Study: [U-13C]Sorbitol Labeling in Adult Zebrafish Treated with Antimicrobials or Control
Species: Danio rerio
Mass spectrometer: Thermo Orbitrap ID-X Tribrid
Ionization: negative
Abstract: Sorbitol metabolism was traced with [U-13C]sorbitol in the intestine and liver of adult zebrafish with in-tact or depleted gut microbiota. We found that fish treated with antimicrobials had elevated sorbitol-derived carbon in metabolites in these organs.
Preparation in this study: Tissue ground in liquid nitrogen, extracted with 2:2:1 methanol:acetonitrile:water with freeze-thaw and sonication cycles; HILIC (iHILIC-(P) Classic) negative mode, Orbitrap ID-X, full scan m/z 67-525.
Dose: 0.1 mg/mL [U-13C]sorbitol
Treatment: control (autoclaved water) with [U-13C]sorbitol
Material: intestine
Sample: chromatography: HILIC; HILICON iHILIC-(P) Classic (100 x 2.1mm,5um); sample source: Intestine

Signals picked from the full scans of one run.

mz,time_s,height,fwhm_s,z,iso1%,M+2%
515.268,90,2.0e5,4,-,-,-
397.187,90,1.9e5,4,-,-,-
248.096,90,1.6e5,4,-,-,-
531.300,91,3.6e8,4,1,30,4
514.284,91,6.6e6,4,1,23,3
498.289,91,3.5e6,3,1,27,5
534.298,91,3.1e6,3,1,16,-
529.284,91,3.0e6,6,1,29,83
480.309,91,2.0e6,4,1,26,4
547.294,91,9.7e5,4,1,30,-
132.825,91,5.3e5,3,-,-,-
545.279,91,5.2e5,3,-,-,-
554.346,91,5.1e5,6,1,34,-
436.283,91,3.5e5,4,-,-,-
132.951,91,1.8e5,2,-,-,-
133.076,91,1.8e5,4,-,-,-
466.294,91,1.8e5,4,-,-,-
119.035,94,2.5e6,5,-,-,-
119.035,98,2.5e6,5,-,-,-
141.017,102,5.3e5,17,-,-,-
119.035,104,2.3e6,5,-,-,-
119.035,109,2.3e6,3,1,3,-
119.035,113,2.3e6,3,-,-,-
119.035,114,2.5e6,4,-,-,-
531.281,118,6.3e5,3,1,37,-
532.278,118,3.7e5,5,-,-,-
531.269,118,5.3e5,17,-,-,-
173.423,119,1.6e5,4,-,-,-
548.298,120,2.3e5,16,-,-,-
533.302,120,1.0e7,8,-,-,-
531.319,120,1.2e6,12,1,36,-
532.322,120,3.2e5,12,-,-,-
531.263,120,3.0e5,11,-,-,-
531.344,120,2.3e5,10,1,36,-
516.291,120,1.9e5,12,-,-,-
532.334,120,1.7e5,14,-,-,-
524.300,121,2.5e5,16,-,-,-
531.281,122,5.6e5,4,-,-,-
532.279,122,3.7e5,12,-,-,-
514.285,122,5.4e6,18,1,24,3
129.056,122,1.6e5,8,-,-,-
531.337,126,3.2e5,16,-,-,-
531.281,130,7.4e5,7,1,27,-
172.991,132,8.8e5,8,-,-,-
172.991,133,1.1e6,4,1,6,4
532.327,133,2.8e5,3,-,-,-
155.002,134,3.3e5,20,-,-,-
116.928,134,3.6e5,13,-,-,-
141.017,134,2.1e5,16,-,-,-
182.988,134,1.6e5,13,-,-,-
112.986,136,1.3e6,3,-,-,-
248.096,136,3.1e5,4,-,-,-
513.289,136,1.1e6,2,-,-,-
515.305,136,2.8e7,2,1,27,3
499.273,136,6.2e5,3,-,-,-
501.289,136,5.8e5,3,-,-,-
245.049,136,4.4e5,7,-,-,-
543.300,137,2.4e5,4,-,-,-
173.424,137,1.9e6,2,-,-,-
173.423,138,1.3e6,2,-,-,-
531.300,138,9.1e8,2,1,30,4
529.285,138,7.5e6,2,1,28,75
498.289,138,5.6e6,3,1,27,-
545.279,138,1.4e6,2,1,33,-
545.315,138,1.3e6,2,1,34,-
132.827,138,1.3e6,2,-,-,-
132.825,138,1.2e6,3,-,-,-
220.065,138,6.2e5,3,-,-,-
515.268,138,5.6e5,2,-,-,-
133.076,138,4.7e5,3,-,-,-
133.077,138,4.5e5,3,-,-,-
279.995,138,2.7e5,3,-,-,-
242.049,139,3.3e6,2,-,-,-
517.284,139,2.1e6,2,1,29,-
547.294,139,1.9e6,8,1,29,-
324.022,139,2.0e5,1,-,-,-
476.278,139,2.0e5,4,-,-,-
478.294,140,2.9e5,3,-,-,-
452.278,140,1.7e6,4,1,23,-
480.310,140,1.6e6,4,1,24,-
524.300,140,7.6e5,4,1,24,5
436.283,140,3.6e5,4,-,-,-
466.294,140,1.6e5,4,-,-,-
554.346,141,2.9e5,8,1,37,-
261.007,141,1.6e5,4,1,12,-
228.033,141,5.8e5,4,-,-,-
496.268,142,1.8e5,5,-,-,-
119.035,143,2.6e6,7,-,-,-
514.285,146,1.3e7,7,1,29,3
119.035,148,2.5e6,3,-,-,-
129.019,148,2.4e5,3,-,-,-
119.035,150,2.1e6,2,1,3,-
129.019,150,3.1e5,5,1,3,-
119.035,153,2.0e6,8,-,-,-
111.020,155,9.4e5,2,-,-,-
112.986,155,2.9e5,2,-,-,-
112.986,157,2.8e5,6,-,-,-
124.992,157,8.8e5,6,1,1,2
117.056,157,2.7e5,3,-,-,-
111.020,158,2.1e6,3,1,3,-
121.030,158,4.4e5,5,-,-,-
112.986,158,2.9e5,3,-,-,-
111.020,159,2.0e6,3,1,3,-
141.017,161,4.6e5,2,-,-,-
117.056,161,4.2e5,2,-,-,-
124.992,161,2.7e5,2,-,-,-
155.002,161,1.9e5,2,-,-,-
121.030,162,9.9e5,7,1,0,-
112.986,162,2.8e5,4,-,-,-
155.002,162,2.1e5,3,1,1,-
115.004,163,2.1e5,5,-,-,-
111.020,163,8.0e5,4,-,-,-
117.056,163,4.6e5,4,1,2,-
119.035,165,7.2e5,4,-,-,-
117.056,167,4.3e5,5,-,-,-
115.004,167,2.1e5,6,1,1,-
121.030,168,4.6e5,4,-,-,-
112.986,168,2.7e5,4,-,-,-
112.986,169,2.7e5,2,-,-,-
141.017,172,5.3e5,2,-,-,-
376.307,172,3.2e5,16,1,14,1
117.056,173,1.9e5,10,-,-,-
119.035,174,7.6e5,5,-,-,-
141.017,175,5.6e5,10,1,3,-
112.986,175,2.8e5,7,1,1,-
155.002,175,2.4e5,4,-,-,-
119.035,179,8.0e5,8,-,-,-
112.986,179,2.9e5,10,-,-,-
119.035,182,7.7e5,7,1,3,-
141.017,182,5.9e5,10,-,-,-
155.002,186,2.4e5,24,1,1,-
234.081,186,2.2e5,9,1,4,2
145.014,190,2.7e5,2,-,-,-
103.040,190,1.9e5,4,-,-,-
119.035,191,7.4e5,14,-,-,-
112.986,191,2.8e5,5,-,-,-
103.040,194,3.4e5,4,1,1,-
145.014,195,8.9e5,9,1,4,-
134.047,198,4.7e5,2,-,-,-
326.111,199,7.3e5,11,1,9,1
134.047,200,4.9e5,7,1,3,-
119.035,202,6.4e5,4,-,-,-
141.017,202,5.0e5,4,-,-,-
112.986,203,2.7e5,13,-,-,-
115.040,203,2.3e5,8,-,-,-
155.002,203,2.2e5,6,-,-,-
103.040,204,8.1e5,2,-,-,-
112.986,205,2.8e5,2,-,-,-
103.040,206,1.2e6,4,-,-,-
115.040,206,2.9e5,3,1,2,-
112.986,206,2.8e5,2,-,-,-
115.040,208,3.0e5,6,1,1,-
112.986,208,2.7e5,4,-,-,-
141.017,209,4.6e5,2,-,-,-
103.040,209,1.6e6,6,-,-,-
103.040,210,1.7e6,2,-,-,-
112.986,215,2.5e5,2,1,1,-
112.986,216,2.7e5,3,1,1,-
100.023,216,2.3e5,5,-,-,-
155.002,218,2.0e5,2,-,-,-
144.013,219,3.0e5,13,1,2,2
100.023,219,2.4e5,8,1,3,1
243.063,220,1.2e6,10,1,8,-
306.059,220,5.4e5,13,1,5,1
303.084,220,4.0e5,10,-,-,-
279.039,220,1.9e5,10,1,3,16
119.035,221,6.1e5,4,-,-,-
141.017,221,4.4e5,3,-,-,-
103.040,221,3.8e5,3,-,-,-
103.040,222,3.1e5,5,-,-,-
87.009,223,3.6e5,5,-,-,-
112.986,224,2.6e5,2,-,-,-
155.002,225,2.1e5,4,-,-,-
87.009,226,3.9e5,5,1,1,-
112.986,227,2.8e5,2,-,-,-
112.986,229,3.0e5,5,-,-,-
119.035,229,7.0e5,20,-,-,-
141.017,230,5.2e5,16,-,-,-
119.035,230,7.0e5,3,-,-,-
87.009,230,2.9e5,5,1,1,-
135.031,232,5.2e5,7,1,3,-
112.986,232,2.7e5,2,-,-,-
112.986,233,2.9e5,8,-,-,-
155.002,235,2.0e5,3,1,1,-
135.031,235,3.6e5,3,-,-,-
357.102,236,9.0e5,9,1,17,2
101.025,238,1.9e5,2,-,-,-
155.002,238,2.2e5,11,1,1,-
101.025,239,2.7e5,2,-,-,-
253.093,239,5.1e5,11,1,5,1
112.986,239,2.9e5,2,-,-,-
101.025,240,4.7e5,2,-,-,-
226.997,240,1.6e5,22,1,3,-
119.035,241,6.9e5,4,-,-,-
141.017,242,5.2e5,2,-,-,-
112.986,242,2.7e5,4,-,-,-
101.025,245,8.7e5,8,1,3,-
112.986,245,2.5e5,2,-,-,-
155.002,245,1.9e5,2,-,-,-
101.025,250,5.2e5,2,-,-,-
112.986,251,2.9e5,4,-,-,-
141.017,252,5.4e5,29,-,-,-
119.035,253,7.3e5,2,1,3,-
101.024,253,2.4e5,7,-,-,-
119.035,255,7.5e5,5,-,-,-
155.002,258,1.7e5,2,-,-,-
254.016,260,7.5e5,24,1,4,1
146.966,260,4.1e5,15,-,-,-
103.040,261,3.1e5,4,-,-,-
236.005,262,1.7e5,21,-,-,-
112.986,264,2.4e5,3,-,-,-
103.040,265,6.6e5,3,-,-,-
112.986,265,2.4e5,5,-,-,-
112.986,267,2.5e5,5,-,-,-
155.002,268,1.8e5,3,-,-,-
103.040,269,1.2e6,2,1,4,-
103.040,270,1.3e6,2,-,-,-
103.040,272,1.3e6,7,1,0,-
112.986,275,2.7e5,2,-,-,-
155.002,275,1.9e5,3,1,1,-
119.035,276,6.8e5,10,-,-,-
112.986,277,2.9e5,5,-,-,-
218.104,278,2.8e5,11,1,4,1
89.024,279,2.7e5,4,-,-,-
151.026,279,2.2e5,8,1,3,-
176.093,282,9.4e5,11,1,5,-
89.025,282,2.3e6,3,1,4,-
112.986,283,2.5e5,5,-,-,-
155.002,283,2.0e5,8,-,-,-
119.035,285,3.8e5,10,1,0,-
89.025,286,7.4e6,7,-,-,-
112.986,286,1.7e5,7,-,-,-
90.028,290,2.9e5,9,1,1,3
267.074,290,2.8e6,10,1,11,-
89.025,291,7.6e6,5,1,0,1
89.025,294,6.7e6,6,1,0,-
90.028,294,2.6e5,5,1,1,-
130.088,296,1.0e6,2,-,-,-
141.017,296,2.4e5,4,-,-,-
90.028,298,1.7e5,2,-,-,-
254.016,298,1.6e5,26,-,-,-
112.986,299,1.6e5,15,-,-,-
89.025,300,3.3e6,3,-,-,-
130.088,301,4.2e6,4,1,7,-
89.025,302,1.9e6,2,-,-,-
89.025,304,1.5e6,3,-,-,-
164.072,304,2.5e6,12,1,9,-
130.088,305,6.2e6,5,1,7,-
119.035,305,2.6e5,4,-,-,-
119.035,308,3.5e5,4,-,-,-
131.091,308,3.3e5,4,-,-,-
130.088,308,5.8e6,7,1,0,-
89.025,308,5.7e5,2,-,-,-
89.025,309,6.3e5,5,-,-,-
112.986,311,2.3e5,2,-,-,-
141.017,313,4.9e5,3,1,1,-
199.038,314,1.3e6,7,-,-,-
89.025,314,3.8e5,8,-,-,-
130.088,317,1.9e6,2,-,-,-
112.986,317,2.7e5,9,1,1,-
119.035,318,7.1e5,9,-,-,-
149.046,318,3.7e5,8,1,2,-
119.035,319,7.0e5,4,-,-,-
283.079,319,1.8e5,18,-,-,-
130.088,320,2.7e6,2,-,-,-
141.017,320,4.8e5,2,-,-,-
112.986,320,2.6e5,2,-,-,-
89.025,321,2.6e5,2,-,-,-
89.025,322,2.5e5,11,-,-,-
112.986,323,2.2e5,3,-,-,-
130.088,323,3.7e6,3,1,0,-
171.067,323,7.9e5,6,1,5,-
119.035,323,5.1e5,2,-,-,-
130.088,325,3.8e6,7,1,0,-
131.091,325,2.4e5,4,1,1,-
124.992,328,1.3e6,5,1,1,-
254.982,329,5.9e5,5,1,3,1
128.036,329,2.4e5,2,-,-,-
242.079,329,1.8e5,8,-,-,-
124.992,329,1.4e6,3,1,1,4
112.986,330,2.8e5,8,-,-,-
128.036,331,2.6e5,5,-,-,-
130.088,331,1.6e6,4,-,-,-
124.992,331,1.3e6,2,-,-,-
128.035,334,2.3e5,3,1,2,-
89.025,334,2.3e5,4,-,-,-
130.087,335,6.6e5,5,-,-,-
155.002,338,2.4e5,4,-,-,-
119.035,338,7.6e5,3,1,3,-
89.024,338,2.4e5,7,-,-,-
130.087,341,2.2e5,4,-,-,-
119.035,343,7.7e5,5,-,-,-
89.024,343,2.4e5,8,-,-,-
119.035,344,7.4e5,2,-,-,-
155.002,344,2.5e5,2,-,-,-
112.986,346,3.1e5,15,-,-,-
130.087,346,2.0e5,10,-,-,-
196.073,347,3.7e5,7,1,4,-
155.002,348,2.4e5,2,-,-,-
89.025,348,2.0e5,2,-,-,-
119.035,349,7.5e5,3,1,3,-
112.986,349,3.2e5,5,-,-,-
155.002,349,2.6e5,8,1,1,-
112.986,352,3.0e5,2,-,-,-
119.035,353,7.1e5,5,-,-,-
141.017,355,4.7e5,2,-,-,-
148.044,355,1.4e6,10,1,4,3
203.083,356,7.0e5,10,1,8,-
112.986,356,2.9e5,2,-,-,-
155.002,356,2.0e5,3,-,-,-
89.025,356,1.7e5,2,-,-,-
130.087,358,1.7e5,5,-,-,-
119.035,360,7.4e5,4,1,3,-
89.025,362,1.9e5,10,-,-,-
119.035,363,7.4e5,5,1,3,5
112.986,365,3.3e5,5,-,-,-
114.056,365,7.7e5,5,-,-,-
119.035,366,7.0e5,3,1,0,-
196.073,366,1.8e5,14,-,-,-
114.056,370,1.4e6,6,1,5,-
119.035,370,6.1e5,10,-,-,-
89.025,370,1.6e5,5,-,-,-
114.056,372,1.2e6,5,1,0,-
116.072,373,2.5e6,2,-,-,-
78.919,375,1.7e5,3,-,-,-
117.075,375,1.7e5,4,1,1,-
78.919,376,1.9e5,2,-,-,-
116.072,376,3.2e6,4,1,0,-
114.056,377,3.3e5,2,-,-,-
78.919,377,1.8e5,2,-,-,-
117.075,377,1.8e5,6,1,1,-
80.917,379,2.1e5,12,-,-,-
78.919,379,1.9e5,3,-,-,-
282.085,379,3.2e5,10,1,4,-
141.017,380,5.0e5,3,-,-,-
116.072,381,3.1e6,7,-,-,-
78.919,382,1.8e5,11,-,-,-
80.917,383,1.8e5,2,-,-,-
112.986,384,3.1e5,2,-,-,-
89.025,384,1.6e5,4,1,1,-
119.035,384,7.1e5,7,-,-,-
116.072,385,7.2e5,2,-,-,-
89.024,387,1.7e5,2,-,-,-
196.073,388,3.0e5,7,1,4,-
116.072,389,3.1e5,5,-,-,-
112.986,390,3.2e5,3,-,-,-
119.035,391,7.9e5,8,1,3,-
112.986,393,3.5e5,11,1,1,-
119.035,393,7.8e5,4,-,-,-
89.025,394,1.7e5,2,-,-,-
89.024,396,1.7e5,8,-,-,-
141.017,396,6.8e5,24,1,2,1
119.035,398,7.7e5,4,1,4,-
89.024,398,1.7e5,7,-,-,-
119.035,402,7.2e5,4,-,-,-
112.986,402,3.2e5,4,-,-,-
131.035,403,4.5e5,3,-,-,-
165.034,403,1.1e6,10,1,2,3
119.035,405,6.6e5,4,-,-,-
112.986,405,3.0e5,12,-,-,-
187.092,405,1.7e5,8,-,-,-
220.119,405,1.6e5,10,1,2,2
222.135,406,7.2e5,10,1,6,-
89.025,406,1.6e5,7,-,-,-
221.067,410,3.3e5,12,1,3,-
131.035,411,1.7e6,5,-,-,-
119.035,412,6.5e5,5,-,-,-
87.045,414,1.6e5,4,-,-,-
87.045,415,1.7e5,3,-,-,-
141.017,416,6.5e5,19,-,-,-
112.986,418,2.9e5,10,-,-,-
119.035,420,6.3e5,7,-,-,-
87.045,420,2.1e5,2,-,-,-
131.035,422,2.6e6,13,-,-,-
119.035,423,6.1e5,4,-,-,-
87.045,423,2.1e5,5,1,1,-
89.025,424,1.7e5,2,-,-,-
131.035,426,2.6e6,4,-,-,-
87.045,426,2.0e5,4,-,-,-
131.035,428,2.7e6,4,1,5,-
180.067,429,1.2e6,10,1,8,-
89.025,429,2.0e5,6,1,1,-
179.057,430,5.2e5,16,1,3,1
242.052,430,2.1e5,15,1,2,1
131.035,431,2.5e6,5,-,-,-
89.025,431,2.0e5,8,1,1,-
87.045,432,1.8e5,6,-,-,-
131.035,434,2.0e6,2,-,-,-
112.986,435,2.9e5,8,-,-,-
131.035,437,1.6e6,3,-,-,-
141.017,438,6.1e5,20,-,-,-
89.025,438,1.7e5,4,-,-,-
112.986,438,3.0e5,11,-,-,-
89.025,441,1.7e5,15,-,-,-
119.035,442,6.4e5,3,-,-,-
131.035,444,6.8e5,5,-,-,-
119.035,446,6.2e5,4,-,-,-
141.017,446,5.0e5,13,-,-,-
131.035,448,3.2e5,3,-,-,-
112.986,450,2.7e5,4,-,-,-
